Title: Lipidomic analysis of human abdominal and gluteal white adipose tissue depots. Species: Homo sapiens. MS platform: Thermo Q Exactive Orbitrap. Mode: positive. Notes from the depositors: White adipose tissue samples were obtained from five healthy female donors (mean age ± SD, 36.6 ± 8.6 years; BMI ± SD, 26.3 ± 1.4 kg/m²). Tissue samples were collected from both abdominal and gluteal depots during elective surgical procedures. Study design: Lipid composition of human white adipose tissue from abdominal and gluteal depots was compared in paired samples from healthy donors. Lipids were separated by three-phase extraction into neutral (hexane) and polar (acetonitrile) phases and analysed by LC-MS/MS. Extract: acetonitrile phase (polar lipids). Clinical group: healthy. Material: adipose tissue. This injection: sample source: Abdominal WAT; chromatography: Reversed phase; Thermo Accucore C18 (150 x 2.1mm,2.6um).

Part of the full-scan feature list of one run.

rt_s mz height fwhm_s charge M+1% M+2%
163 265.2167 4.7e4 45 - - -
163 453.1668 4.7e4 21 - - -
165 470.3514 2.1e5 24 2 45 -
165 331.2248 1.7e5 11 - - -
165 311.2949 1.5e5 16 - - -
165 326.2694 1.3e5 11 - - -
165 558.4027 1.1e5 77 - - -
168 253.1803 2.5e5 21 - - -
168 443.4216 2.3e5 13 - - -
168 448.3388 2.2e5 16 2 37 -
168 283.2637 2.1e5 61 - - -
168 356.3529 2.1e5 13 - - -
168 744.4455 2.0e5 19 - - -
168 749.4010 1.9e5 16 - - -
168 342.3737 1.7e5 13 - - -
168 450.3223 1.5e5 8 - - -
168 427.2467 1.3e5 11 - - -
168 350.3061 1.2e5 21 - - -
168 422.2908 9.5e4 11 - - -
168 645.9687 6.8e4 27 - - -
168 646.3814 5.3e4 107 - - -
168 554.4192 5.2e4 35 - - -
168 515.3827 5.2e4 13 - - -
168 499.0797 5.0e4 69 - - -
170 448.4158 4.0e5 11 - - -
170 760.4754 2.9e5 11 - - -
170 546.3567 2.6e5 13 - - -
170 737.3993 2.4e5 13 - - -
170 426.3249 1.8e5 16 2 50 -
170 306.8523 1.8e5 147 - - -
170 834.6161 1.7e5 19 1 50 -
170 733.4471 1.6e5 8 - - -
170 584.4739 1.5e5 43 - - -
170 408.2866 8.8e4 131 - - -
170 878.6427 8.5e4 21 - - -
170 358.8546 5.6e4 107 - - -
170 334.8762 4.7e4 35 - - -
173 576.3786 2.5e5 8 - - -
173 544.3844 1.7e5 16 - - -
173 270.2796 1.1e5 21 - - -
173 497.4251 1.0e5 13 - - -
173 472.3643 8.5e4 21 - - -
173 541.4514 8.4e4 13 - - -
173 628.4993 7.4e4 51 - - -
176 408.2306 4.5e5 11 1 26 -
176 790.5895 4.4e5 16 1 44 -
176 400.3427 3.0e5 11 - - -
176 728.4497 2.3e5 24 - - -
176 407.3373 1.7e5 24 - - -
176 363.1723 1.1e5 11 - - -
176 429.3196 9.9e4 19 - - -
176 430.8545 8.5e4 125 - - -
176 453.3989 6.7e4 32 - - -
176 385.8735 6.3e4 101 - - -
176 279.1806 5.4e4 107 - - -
176 391.8299 5.3e4 99 - - -
176 396.3680 4.8e4 83 - - -
178 300.8959 1.6e5 123 - - -
178 500.3574 1.4e5 11 - - -
178 755.4052 7.1e4 27 - - -
178 384.2748 4.9e4 16 - - -
178 371.3161 4.7e4 21 - - -
178 372.1668 4.4e4 40 - - -
178 561.8664 4.0e4 37 - - -
181 346.3321 3.4e5 11 - - -
181 313.3664 1.1e5 67 - - -
181 384.3476 8.7e4 24 - - -
181 436.3427 5.4e4 27 - - -
184 399.3587 2.8e5 11 - - -
184 328.3215 1.6e5 24 - - -
184 504.8597 4.8e4 19 - - -
184 488.8735 4.7e4 35 - - -
184 493.1232 4.3e4 67 - - -
186 697.4907 4.3e5 11 - - -
186 333.3004 4.2e5 56 1 19 -
186 378.3584 1.2e5 29 - - -
186 290.8671 8.4e4 107 - - -
186 317.8861 7.8e4 96 - - -
186 850.7872 7.4e4 128 - - -
186 498.9022 7.3e4 77 - - -
186 689.4942 6.8e4 56 - - -
186 429.2620 6.8e4 32 - - -
186 447.2792 6.2e4 117 - - -
186 460.3646 6.1e4 45 - - -
186 322.1862 5.7e4 128 - - -
186 601.5243 5.5e4 109 - - -
186 307.8574 5.3e4 99 - - -
189 328.3579 3.7e5 16 - - -
189 581.4006 1.7e5 13 - - -
189 368.8834 1.3e5 83 - - -
189 492.8854 1.1e5 123 - - -
189 427.2653 8.9e4 69 - - -
189 297.2793 8.2e4 29 - - -
189 441.8880 8.0e4 120 - - -
189 420.8858 7.1e4 88 - - -
189 476.3079 6.9e4 125 - - -
189 294.9394 6.0e4 80 - - -
189 482.8565 5.7e4 123 - - -
189 711.5067 5.7e4 13 - - -
189 268.1994 4.9e4 64 - - -
189 311.9295 4.6e4 21 - - -
189 490.3753 4.5e4 27 - - -
192 749.4016 1.6e5 16 - - -
192 411.1728 1.5e5 16 - - -
192 456.2309 1.2e5 13 - - -
192 320.3164 6.0e4 13 - - -
192 513.8898 5.8e4 29 - - -
192 379.9173 5.8e4 85 - - -
192 447.8448 5.7e4 120 - - -
192 268.2123 5.6e4 125 - - -
192 509.8758 5.4e4 69 - - -
192 419.2478 5.3e4 13 - - -
192 272.9450 4.5e4 85 - - -
192 369.2641 4.4e4 21 - - -
194 423.1998 1.4e5 128 - - -
194 518.3227 1.2e5 11 - - -
194 560.4171 1.0e5 11 - - -
194 359.3720 6.1e4 59 - - -
194 315.2728 5.0e4 21 - - -
197 289.2742 4.2e5 35 1 18 -
197 412.3065 3.0e5 11 - - -
197 311.2563 2.6e5 21 - - -
197 306.3007 1.8e5 32 - - -
197 384.3113 1.5e5 19 - - -
197 548.4529 1.4e5 11 - - -
197 413.2670 8.0e4 85 - - -
197 352.8980 7.8e4 75 - - -
197 331.0026 5.1e4 29 - - -
197 641.3970 5.1e4 64 - - -
197 566.8898 4.5e4 19 - - -
200 583.3783 1.2e5 43 - - -
200 299.1108 9.1e4 128 - - -
200 447.9048 8.2e4 51 - - -
200 535.9033 7.1e4 56 - - -
200 368.2203 6.7e4 19 - - -
200 659.2888 6.5e4 29 - - -
200 682.5992 6.0e4 123 - - -
200 432.3329 5.7e4 24 - - -
203 454.2927 2.3e5 19 - - -
205 428.3749 1.7e5 16 - - -
205 356.3892 1.3e5 102 - - -
208 757.5200 4.5e5 10 - - -
208 602.4292 3.1e5 19 - - -
210 472.3640 1.8e5 16 - - -
210 598.4436 1.5e5 19 - - -
210 373.2957 1.3e5 272 - - -
213 756.4878 3.7e5 21 - - -
213 392.2654 2.8e5 248 - - -
213 421.3530 2.6e5 13 - - -
213 466.4112 2.3e5 13 - - -
216 716.5524 4.1e5 16 - - -
216 492.8853 1.1e5 347 - - -
216 558.4011 8.2e4 48 - - -
216 470.3512 7.6e4 59 - - -
216 513.4192 6.4e4 112 - - -
216 283.2271 6.0e4 59 - - -
218 337.2355 4.6e5 8 - - -
218 360.3115 4.0e5 8 - - -
218 408.2308 1.5e5 381 - - -
218 332.2800 1.4e5 8 - - -
218 274.2746 1.2e5 189 - - -
218 305.9128 1.1e5 165 - - -
218 560.3813 1.1e5 11 - - -
218 429.2620 8.6e4 62 - - -
218 417.8036 6.0e4 59 - - -
218 376.2704 5.9e4 46 - - -
221 362.8665 1.5e5 102 - - -
221 285.2430 5.8e4 30 - - -
224 728.4499 3.6e5 11 - - -
224 378.3584 1.3e5 22 - - -
224 666.4354 1.2e5 11 - - -
224 351.3306 1.2e5 22 - - -
224 294.8791 1.2e5 141 - - -
224 311.2951 1.0e5 43 - - -
224 442.7921 9.5e4 80 - - -
224 395.2890 8.7e4 48 - - -
224 520.3336 5.0e4 51 - - -
224 499.0799 5.0e4 27 - - -
224 269.1754 4.7e4 14 - - -
227 402.3951 2.9e5 8 - - -
227 804.6057 2.4e5 14 - - -
227 499.3063 2.1e5 64 - - -
227 385.2751 1.4e5 128 - - -
227 262.8885 1.2e5 157 - - -
227 450.3221 6.1e4 22 - - -
227 362.7595 5.4e4 16 - - -
227 686.4978 5.3e4 30 - - -
227 509.8764 4.8e4 35 - - -
227 374.8396 4.1e4 19 - - -
229 760.5799 3.5e5 14 - - -
229 471.4532 2.8e5 11 - - -
229 311.2565 1.6e5 40 - - -
229 506.3618 1.3e5 11 - - -
229 702.5384 1.3e5 189 - - -
229 492.3643 6.0e4 22 - - -
229 308.2801 4.8e4 27 - - -
232 547.3175 3.2e5 8 - - -
232 402.3758 2.9e5 8 - - -
232 482.3620 2.4e5 13 - - -
232 390.3130 2.0e5 11 - - -
